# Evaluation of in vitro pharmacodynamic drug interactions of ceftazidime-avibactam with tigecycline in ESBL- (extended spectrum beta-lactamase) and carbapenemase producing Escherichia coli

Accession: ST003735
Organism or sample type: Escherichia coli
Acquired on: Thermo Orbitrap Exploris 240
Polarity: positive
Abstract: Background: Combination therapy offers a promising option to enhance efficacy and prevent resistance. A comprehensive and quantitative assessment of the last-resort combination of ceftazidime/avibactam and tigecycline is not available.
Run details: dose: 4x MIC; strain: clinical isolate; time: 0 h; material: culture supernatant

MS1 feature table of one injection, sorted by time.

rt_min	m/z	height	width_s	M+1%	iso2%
8.33	546.8301	2.7e6	9	9	71
8.33	614.8172	2.5e6	8	-	-
8.33	327.0899	1.8e6	6	-	-
8.33	395.0773	1.3e6	5	12	-
8.33	672.7756	1.0e6	9	-	-
8.33	674.7725	9.4e5	9	-	-
8.33	64.0156	8.7e5	15	-	-
8.33	742.7599	7.2e5	8	-	-
8.33	740.7629	6.8e5	9	-	-
8.35	410.8557	4.8e6	10	-	-
8.35	412.8527	3.1e6	10	-	-
8.35	261.1441	2.3e6	6	11	-
8.35	305.1079	2.3e6	6	14	-
8.35	342.8683	2.2e6	8	-	-
8.35	536.8013	1.9e6	5	5	77
8.35	468.8142	1.7e6	6	-	-
8.35	470.8111	1.7e6	6	5	32
8.35	344.8653	1.5e6	7	-	-
8.35	604.7884	1.4e6	6	-	-
8.35	606.7854	1.3e6	6	-	-
8.35	283.1260	8.7e5	7	14	-
8.35	385.0485	7.2e5	5	-	-
8.35	664.7440	6.9e5	6	-	-
8.35	662.7470	6.9e5	6	-	-
8.35	732.7309	6.2e5	5	-	-
8.37	400.8269	2.8e6	6	-	-
8.37	402.8239	2.5e6	6	4	33
8.37	208.8907	1.8e6	7	-	-
8.37	392.7952	1.8e6	6	-	-
8.37	390.7981	1.4e6	6	-	-
8.37	460.7824	1.4e6	6	-	-
8.37	528.7695	1.3e6	6	-	-
8.37	596.7566	1.1e6	6	-	-
8.37	458.7854	1.1e6	6	-	-
8.37	450.7536	1.1e6	6	-	-
8.37	526.7726	1.0e6	6	-	-
8.37	332.8394	9.9e5	6	-	-
8.37	394.7922	9.5e5	6	-	-
8.37	334.8364	9.3e5	7	-	-
8.37	445.2503	9.0e5	5	24	-
8.37	518.7408	8.9e5	6	-	-
8.37	586.7278	8.3e5	6	-	-
8.37	423.2685	8.2e5	6	21	-
8.37	594.7598	8.1e5	6	-	-
8.37	479.2346	7.2e5	5	26	-
8.37	654.7152	7.1e5	5	-	-
8.37	516.7438	7.1e5	6	-	-
8.37	584.7309	6.8e5	5	-	-
8.37	520.7378	6.4e5	6	-	-
8.37	462.7794	6.4e5	7	-	-
8.37	457.2527	6.1e5	6	-	-
8.37	530.7666	6.0e5	5	-	-
8.37	510.7090	5.9e5	6	-	-
8.38	206.8936	2.7e6	8	-	-
8.38	324.8077	1.1e6	6	-	-
8.38	440.7249	9.8e5	6	-	-
8.38	322.8106	8.3e5	6	-	-
8.38	382.7663	8.3e5	7	-	-
8.38	254.8233	8.1e5	7	-	-
8.38	452.7506	7.5e5	6	-	-
8.38	508.7121	6.9e5	6	-	-
8.38	576.6992	6.6e5	6	-	-
8.38	448.7566	6.1e5	6	-	-
8.38	380.7693	5.9e5	6	-	-
8.40	314.7789	1.1e6	6	-	-
8.40	432.6931	9.6e5	6	-	-
8.40	256.8204	9.3e5	7	-	-
8.40	196.8648	9.0e5	7	-	-
8.40	198.8619	9.0e5	7	-	-
8.40	316.7759	8.4e5	6	-	-
8.40	312.7819	6.8e5	6	-	-
8.40	442.7219	6.4e5	6	-	-
8.40	490.6516	6.3e5	5	-	-
8.41	118.0860	4.7e6	8	-	-
8.41	70.0649	3.9e6	8	-	-
8.41	430.6960	1.0e6	6	-	-
8.43	230.1496	3.5e6	11	10	-
8.44	242.1496	8.6e5	10	13	-
8.46	72.0806	3.8e6	12	-	-
8.46	435.2708	7.9e5	11	25	-
8.47	164.9202	1.5e6	11	-	-
8.47	313.1242	1.5e6	7	14	-
8.47	247.1081	6.9e5	10	-	-
8.47	321.0559	6.8e5	6	-	-
8.49	86.0962	5.2e6	4	-	-
8.49	263.0975	3.1e6	7	12	-
8.49	291.0923	8.5e5	6	-	-
8.50	331.0848	9.9e5	7	10	-
8.50	142.9383	7.8e5	18	-	-
8.50	297.1892	6.6e5	7	19	-
8.52	118.0860	7.0e6	6	-	-
8.52	320.1188	7.8e5	16	15	-
8.52	401.1766	7.0e5	7	16	-
8.52	261.0455	6.6e5	5	-	-
8.53	379.1948	2.0e6	6	15	-
8.53	242.9849	1.2e6	8	-	-
8.55	175.1074	3.1e6	5	-	-
8.55	129.1020	5.7e5	6	-	-
8.56	276.1549	3.4e6	6	11	-
8.56	221.0030	1.6e6	8	-	-
8.56	173.1282	9.3e5	7	-	-
8.56	305.1079	9.3e5	6	12	-
8.56	132.9869	8.5e5	9	-	-
8.56	351.1659	8.2e5	6	18	-
8.56	400.2073	7.2e5	6	19	-
8.58	118.0860	6.8e6	7	-	-
8.58	166.0860	5.8e6	13	-	-
8.58	298.1368	3.1e6	8	11	-
8.58	403.1753	1.1e6	8	20	-
8.58	194.1020	9.2e5	6	-	-
8.58	489.2548	8.9e5	8	28	-
8.59	187.1071	4.0e6	6	-	-
8.59	275.2073	3.4e6	38	-	-
8.59	386.1917	6.6e5	8	22	77
8.59	287.1030	6.6e5	6	-	-
8.59	442.2401	5.9e5	7	16	25
8.61	241.1155	9.2e5	7	-	-
8.63	175.1074	5.0e6	9	-	-
8.63	289.0903	1.2e6	11	11	-
8.63	458.3330	1.2e6	9	23	-
8.63	268.1265	1.1e6	6	-	-
8.63	317.1815	6.1e5	8	-	-
8.64	295.1283	6.8e6	5	14	-
8.64	317.1103	1.3e6	5	15	-
8.64	133.1050	9.1e5	33	-	-
8.64	436.1795	7.6e5	10	23	-
8.64	703.3370	5.8e5	10	31	-
8.66	120.0653	1.2e6	21	-	-
8.67	277.1178	6.8e5	5	-	-
8.67	547.1055	6.1e5	13	23	-
8.69	227.6546	6.6e5	19	24	-
8.70	166.0860	6.4e6	8	-	-
8.70	401.2865	4.8e6	11	19	-
8.72	269.1678	1.5e6	8	-	-
8.72	459.2553	1.1e6	14	18	-
8.73	150.0581	4.6e6	22	5	-
8.73	120.0805	1.6e6	35	-	-
8.73	133.0315	1.0e6	37	-	-
8.73	100.0755	6.4e5	39	-	-
8.75	223.1550	6.7e5	11	-	-
8.76	118.0860	7.0e6	14	-	-
8.76	237.0901	5.1e6	10	9	4
8.76	110.0703	6.9e5	10	-	-
8.76	447.2444	6.1e5	7	-	-
8.78	270.1575	2.4e6	12	12	-
8.78	364.1610	1.8e6	10	20	-
8.78	391.2369	9.4e5	7	-	-
8.78	445.2286	7.8e5	19	26	-
8.78	269.1480	6.1e5	11	20	-
8.80	72.0806	6.6e6	22	-	-
8.80	332.1811	2.1e6	6	20	-
8.80	354.1630	1.3e6	6	16	-
8.80	269.1529	1.2e6	9	-	-
8.80	116.0688	8.5e5	6	-	-
8.81	201.1231	1.9e6	9	12	-
8.81	268.1265	1.1e6	6	-	-
8.81	346.1967	1.0e6	8	-	-
8.81	241.1155	9.3e5	6	-	-
8.81	282.1420	7.1e5	15	-	-
8.83	260.1602	3.4e6	6	11	-
8.83	366.1629	2.3e6	5	20	-
8.83	276.1371	1.5e6	13	14	-
8.83	86.0599	1.0e6	9	-	-
8.83	226.1547	7.8e5	70	-	-
8.83	263.1386	7.5e5	114	19	-
8.84	216.1339	8.6e5	9	-	-
8.84	145.0969	8.5e5	6	-	-
8.86	166.0860	6.2e6	12	-	-
8.86	70.0649	6.2e6	8	-	-
8.86	150.0581	3.8e6	5	-	-
8.86	415.1617	1.8e6	12	23	-
8.86	269.1104	1.7e6	6	10	-
8.87	414.1978	5.2e6	7	17	-
8.87	393.1799	3.6e6	10	16	-
8.87	197.0894	1.7e6	7	-	-
8.87	370.2081	1.5e6	14	17	-
8.87	285.1666	1.2e6	6	16	-
8.87	192.0864	9.9e5	7	-	-
8.87	431.2495	8.4e5	13	-	-
8.87	423.2710	8.2e5	10	24	-
8.87	233.1493	7.9e5	39	-	-
8.87	558.2869	7.1e5	9	-	-
8.89	348.1760	1.6e6	13	-	-
8.89	182.0809	1.2e6	20	14	-
8.89	289.1865	9.5e5	12	-	-
8.89	410.1918	8.3e5	6	-	-
8.89	245.1375	7.5e5	6	-	-
8.90	227.0999	3.9e6	7	8	-
8.90	159.1126	2.0e6	7	7	-
8.90	339.1659	1.5e6	15	20	-
8.90	317.1814	1.1e6	8	-	-
8.90	281.1127	9.3e5	11	18	-
8.90	272.1601	8.9e5	10	-	-
8.90	541.3448	7.7e5	8	26	-
8.93	511.2365	1.3e6	6	-	-
8.95	488.2859	2.5e6	17	32	-
8.95	337.1477	2.2e6	16	15	-
8.95	94.0619	7.3e5	12	-	-
8.97	251.1406	3.3e6	12	-	-
8.97	559.3802	2.9e6	7	29	-
8.97	332.1810	2.2e6	6	13	-
8.97	354.1630	1.1e6	6	-	-
8.98	373.2803	1.5e6	19	-	-
8.98	176.0914	1.2e6	6	-	-
8.98	250.1443	8.9e5	12	-	-
8.98	370.1577	7.4e5	11	-	-
8.98	651.3556	6.5e5	17	-	-
9.00	381.2467	5.6e6	9	22	-
9.00	393.2490	1.2e6	21	-	-
9.00	426.2453	8.9e5	12	-	-
9.00	228.1704	7.5e5	40	-	-
9.00	465.2061	6.0e5	14	-	-
9.00	341.1218	5.9e5	11	-	-
9.01	424.2072	2.1e6	6	16	-
9.01	519.2285	1.5e6	5	-	-
9.01	86.0598	1.1e6	10	-	-
9.01	105.0675	6.3e5	11	-	-
9.03	87.0439	1.5e6	13	-	-
9.03	228.4165	1.4e6	10	-	-
9.03	291.0971	9.9e5	7	-	-
9.03	262.1409	8.9e5	6	-	-
9.03	360.2617	8.9e5	14	-	-
9.03	305.1080	6.3e5	9	-	-
9.03	69.0333	5.9e5	10	-	-
9.03	717.5214	5.8e5	8	-	-
9.04	521.2808	4.5e6	5	20	-
9.04	443.2242	1.4e6	13	-	-
9.04	543.2624	1.2e6	4	-	-
9.04	539.2814	1.2e6	7	-	-
9.04	246.1444	9.1e5	20	-	-
9.04	148.0602	8.3e5	6	-	-
9.04	622.3280	7.5e5	6	-	-
9.04	299.0999	6.9e5	12	-	-
9.04	164.0292	5.9e5	9	-	-
9.06	122.0996	5.0e6	8	-	-
9.06	489.2548	3.8e6	6	23	-
9.06	334.1392	2.0e6	8	19	-
9.06	575.3024	1.6e6	6	-	-
9.06	342.2016	6.3e5	15	-	-
9.07	362.1917	5.3e6	21	-	-
9.07	253.1180	4.9e6	6	14	-
9.07	386.1918	2.5e6	6	20	-
9.07	442.2289	9.7e5	7	-	-
9.07	148.0773	6.9e5	23	-	-
9.07	84.0806	6.5e5	52	-	-
9.07	673.4227	6.2e5	8	-	-
9.09	123.0778	5.3e6	12	-	-
9.09	308.1236	2.4e6	7	-	-
9.09	122.0873	1.9e6	11	-	-
9.09	336.1912	1.7e6	6	-	-
9.09	384.1738	1.7e6	22	-	-
9.09	249.1252	9.0e5	5	-	-
9.09	193.1313	7.6e5	10	-	-
9.09	83.0602	5.8e5	8	-	-
9.10	244.1289	2.1e6	6	-	-
9.10	421.2550	1.3e6	9	-	-
9.10	228.4185	1.1e6	11	-	-
9.10	505.2317	1.0e6	14	27	-
9.12	122.0864	2.1e6	7	-	-
9.12	473.2346	1.2e6	9	-	-
9.12	531.2763	1.1e6	6	-	-
9.12	304.2994	9.3e5	108	-	-
9.12	363.1951	8.9e5	21	-	-
9.12	556.2714	8.2e5	9	-	-
9.12	596.3025	7.7e5	11	-	-
9.12	218.1150	6.5e5	7	-	-
9.13	124.0787	1.4e6	7	-	-
9.13	122.1008	1.1e6	6	-	-
9.13	84.0442	8.6e5	13	-	-
9.13	120.0625	6.1e5	6	-	-
9.15	70.0649	5.7e6	7	7	-
9.15	132.0652	4.3e6	4	-	-
9.15	301.1501	2.1e6	10	20	-
9.15	414.1977	2.0e6	9	19	-
9.15	184.0714	8.8e5	7	-	-
9.17	283.1395	1.4e6	11	15	-
9.17	738.3769	6.7e5	7	35	-
9.17	409.1712	6.1e5	7	-	-
9.18	368.2287	2.1e6	13	19	-
9.18	424.2074	1.8e6	7	28	-
9.18	217.1291	1.7e6	12	-	-
9.20	332.1812	2.1e6	6	18	-
9.20	134.0809	1.7e6	10	-	-
9.20	359.1921	1.3e6	11	-	-
9.20	287.1031	1.3e6	15	-	-
9.20	267.1171	1.2e6	13	12	-
9.20	146.0809	1.1e6	21	-	-
9.20	306.1655	1.1e6	9	-	-
9.20	367.1585	7.4e5	15	-	-
9.20	243.1336	6.8e5	23	-	-
9.21	86.0962	6.9e6	21	-	-
9.21	72.0806	4.2e6	10	-	-
9.21	283.1273	3.3e6	8	-	-
9.21	521.2810	3.0e6	5	29	-
9.21	86.0599	1.3e6	8	-	-
9.21	148.0602	7.6e5	6	-	-
9.21	262.1408	7.2e5	5	-	-
9.21	543.2631	7.0e5	4	-	-
9.23	118.0861	6.4e6	53	-	-
9.23	104.0527	7.0e5	9	-	-
9.24	70.0650	5.8e6	4	-	-
9.24	475.2392	3.2e6	12	22	-
9.24	237.0901	1.8e6	10	10	-
9.24	159.0762	6.2e5	10	-	-
9.26	283.1286	4.1e6	7	16	-
9.26	150.0581	3.6e6	17	-	-
9.26	357.1764	3.5e6	13	17	-
9.26	322.1426	3.3e6	13	15	4
9.26	589.3656	2.6e6	11	29	6
9.26	318.1655	1.7e6	16	16	-
9.26	271.1510	7.3e5	7	-	-
9.26	176.1027	7.2e5	14	-	-
9.27	502.3340	4.6e6	11	25	4
9.27	334.1392	2.0e6	7	16	-
9.27	349.1502	1.3e6	9	15	-
9.27	487.2503	1.1e6	12	33	-
9.27	345.1877	1.0e6	7	15	-
9.27	455.2242	7.2e5	9	-	-
9.27	474.2551	6.0e5	11	-	-
9.29	239.1024	2.4e6	7	11	-
9.31	403.1753	2.4e6	8	16	-
9.32	398.2393	8.7e5	17	18	-
9.32	287.1168	6.0e5	11	-	-
9.34	72.0806	4.2e6	6	-	-
9.34	386.1917	2.5e6	10	12	21
9.34	460.3122	9.7e5	49	-	-
9.34	383.2033	9.7e5	11	24	-
9.34	724.3725	9.3e5	7	36	-
9.34	222.0758	5.7e5	7	-	-
9.35	166.0860	6.2e6	10	-	-
9.37	74.0599	4.2e6	21	-	-
9.37	150.0581	3.8e6	12	-	-
9.37	444.3175	1.4e6	13	31	-
9.37	183.1126	1.2e6	6	-	-
9.37	269.1102	7.8e5	6	-	-
9.38	70.0650	6.4e6	9	-	-
9.38	388.1508	2.7e6	13	19	-
9.38	581.2954	6.8e5	8	50	-
9.40	182.0922	4.7e6	13	-	-
9.40	388.2744	2.8e6	14	12	-
9.41	199.1075	1.8e6	10	11	-
9.41	249.0979	1.4e6	10	13	-
9.41	685.3502	6.1e5	10	33	-
9.43	149.0264	1.4e6	7	-	-
9.43	303.1447	1.0e6	11	-	-
9.43	74.0235	8.9e5	6	-	-
9.43	289.0903	7.2e5	10	-	-
9.43	198.1235	6.5e5	14	-	-
9.45	265.1292	2.6e6	10	12	-
9.45	386.2030	1.4e6	12	22	-
9.45	188.0350	1.1e6	8	-	-
9.46	393.2492	3.3e6	9	22	-
9.46	332.3307	1.2e6	152	-	-
9.46	287.1478	9.3e5	8	-	-
9.46	487.2027	8.9e5	6	-	-
9.46	456.3175	8.1e5	16	30	-
9.46	538.2138	5.9e5	8	-	-
9.48	467.2606	1.4e6	8	27	-
9.48	75.0261	9.5e5	14	-	-
9.48	325.1503	7.6e5	17	-	-
9.48	476.2820	6.8e5	8	23	-
9.49	70.0650	6.9e6	90	-	-
9.49	279.1448	4.5e6	10	17	-
9.49	304.1499	1.5e6	10	-	-
9.49	811.3927	5.7e5	10	39	-
9.51	86.0963	5.7e6	17	-	-
9.51	345.1765	2.5e6	9	17	-
9.51	487.2393	7.5e5	12	21	-
9.52	440.2248	2.0e6	7	21	24
9.52	431.2132	1.5e6	17	25	-
9.54	72.0806	4.0e6	7	-	-
9.54	183.1126	1.2e6	6	-	-
9.54	269.1105	7.2e5	5	-	-
9.54	222.0759	6.3e5	6	-	-
9.55	90.0548	6.0e6	8	-	-
9.55	261.0901	4.6e6	7	13	5
9.55	150.0581	3.9e6	23	-	-
9.55	149.0265	1.6e6	9	-	-
9.55	368.1925	1.2e6	8	14	-
9.55	342.1655	5.9e5	40	-	-
9.55	375.1694	5.8e5	9	-	-
9.57	166.0860	6.8e6	27	-	-
9.57	449.2139	3.0e6	8	22	-
9.57	301.0825	1.1e6	12	12	-
9.57	642.3080	8.7e5	9	47	-
9.59	373.2555	2.2e6	12	17	-
9.59	475.2394	1.7e6	13	-	-
9.59	495.2557	9.8e5	12	28	-
9.59	315.1772	6.2e5	9	-	-
9.60	244.1289	4.7e6	11	8	-
9.60	465.2009	3.3e6	12	21	7
9.60	558.2874	2.6e6	9	27	5
9.60	189.1232	2.2e6	54	14	-
9.60	302.1819	1.7e6	10	14	-
9.60	506.2966	1.1e6	12	34	-
9.60	487.2030	7.3e5	9	25	-
9.60	315.0676	6.0e5	7	-	-
9.62	180.0865	1.6e6	7	-	-
9.62	362.1919	1.3e6	10	20	-
9.62	459.2446	7.7e5	10	28	-
